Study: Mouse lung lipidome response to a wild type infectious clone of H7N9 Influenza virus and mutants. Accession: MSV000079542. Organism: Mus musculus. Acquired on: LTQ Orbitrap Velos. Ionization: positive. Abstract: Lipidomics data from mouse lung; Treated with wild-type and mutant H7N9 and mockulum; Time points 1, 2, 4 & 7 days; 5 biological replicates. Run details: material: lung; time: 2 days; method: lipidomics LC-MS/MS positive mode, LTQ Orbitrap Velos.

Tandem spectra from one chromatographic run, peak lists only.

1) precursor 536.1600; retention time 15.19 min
Dominant [> 25 %] | 149.0448, 184.0731, 281.0511, 299.0617, 415.0365
Intermediate [5–25 %] | 104.1070, 167.0552, 221.0843, 223.0632, 239.0947, 341.0177, 344.9760, 359.0287, 503.1074, 518.3235
Minor [≤ 5 %] | 147.0652, 225.0430, 297.0814, 326.9648

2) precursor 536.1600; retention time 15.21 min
Dominant [> 25 %] | 503.0985, 519.0567
Intermediate [5–25 %] | 281.0166
Minor [≤ 5 %] | 184.0350, 519.7186

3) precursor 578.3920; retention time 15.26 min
Dominant [> 25 %] | 520.3345, 560.3583
Intermediate [5–25 %] | 184.0440, 265.1700, 437.3966, 497.2673, 515.3814, 518.3880, 519.3112, 520.9554, 533.2788, 535.2099, 542.2144, 548.3996, 561.3594
Minor [≤ 5 %] | 135.0556, 155.0505, 355.3692, 395.2263, 447.2304, 473.3921, 481.3378, 498.1587, 504.4499, 510.4515, 517.2654, 523.2389, 543.3817

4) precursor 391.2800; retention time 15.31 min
Dominant [> 25 %] | 149.0232
Intermediate [5–25 %] | 167.0337, 223.0515
Minor [≤ 5 %] | 335.0454

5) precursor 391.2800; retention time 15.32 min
Dominant [> 25 %] | 113.0352, 148.9083, 279.0740
Intermediate [5–25 %] | 166.9496, 260.9637, 373.2817
Minor [≤ 5 %] | 335.0674, 346.2130

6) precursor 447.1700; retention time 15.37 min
Dominant [> 25 %] | 279.0981, 335.1391, 391.1380
Intermediate [5–25 %] | 141.0581, 215.1038, 223.0199, 241.1329, 258.9961, 271.2148, 289.1475, 307.2451, 429.2859, 431.0942
Minor [≤ 5 %] | 85.0822, 99.1344, 159.0186, 177.0166, 193.0777, 243.2575, 335.9432, 391.9207

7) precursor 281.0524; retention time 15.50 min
Dominant [> 25 %] | 221.1106, 263.1880
Intermediate [5–25 %] | 123.1495, 207.1829, 235.1944, 239.2660, 245.2168
Minor [≤ 5 %] | 105.0009, 109.0808, 111.1158, 139.0493, 141.1347, 151.0729, 153.1186, 155.0747, 165.1823, 169.1384, 183.1249, 189.1698, 193.1794, 205.2491, 222.1671, 223.1148, 225.0941, 240.0370, 249.2242, 262.2169, 264.2532

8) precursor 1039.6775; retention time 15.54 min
Dominant [> 25 %] | 520.3123, 623.4154
Intermediate [5–25 %] | 502.3238, 534.3093
Minor [≤ 5 %] | 521.1464

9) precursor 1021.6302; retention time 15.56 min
Dominant [> 25 %] | 263.1204, 323.0599, 463.2667, 483.5145, 520.2658, 521.3878, 544.3800, 630.4004, 725.2202, 747.5802, 775.4259, 781.3175, 821.5664, 823.9081, 834.5763, 848.3862, 891.3975, 899.4900, 934.5035, 935.3662, 940.6484, 960.7168, 985.8715, 991.2443, 1003.5540, 1004.5928
Intermediate [5–25 %] | 632.4274, 661.1406

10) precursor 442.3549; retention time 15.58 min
Dominant [> 25 %] | 397.2780
Intermediate [5–25 %] | 239.2037, 242.1814, 270.3182, 271.1765, 316.2531, 379.3429, 424.3240, 425.3157
Minor [≤ 5 %] | 145.0361, 221.2603, 263.2556, 315.3272, 319.3598, 361.3351, 383.2696, 397.8948, 433.4277

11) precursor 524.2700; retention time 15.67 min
Dominant [> 25 %] | 463.2397, 481.2526, 506.3162
Intermediate [5–25 %] | 339.3527, 447.0374, 464.2374, 482.1996, 505.3795
Minor [≤ 5 %] | 401.2607, 461.0735, 479.2758, 507.3362

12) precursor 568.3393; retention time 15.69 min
Dominant [> 25 %] | 184.0119, 550.3185
Intermediate [5–25 %] | 523.3220
Minor [≤ 5 %] | 427.4479, 505.4293
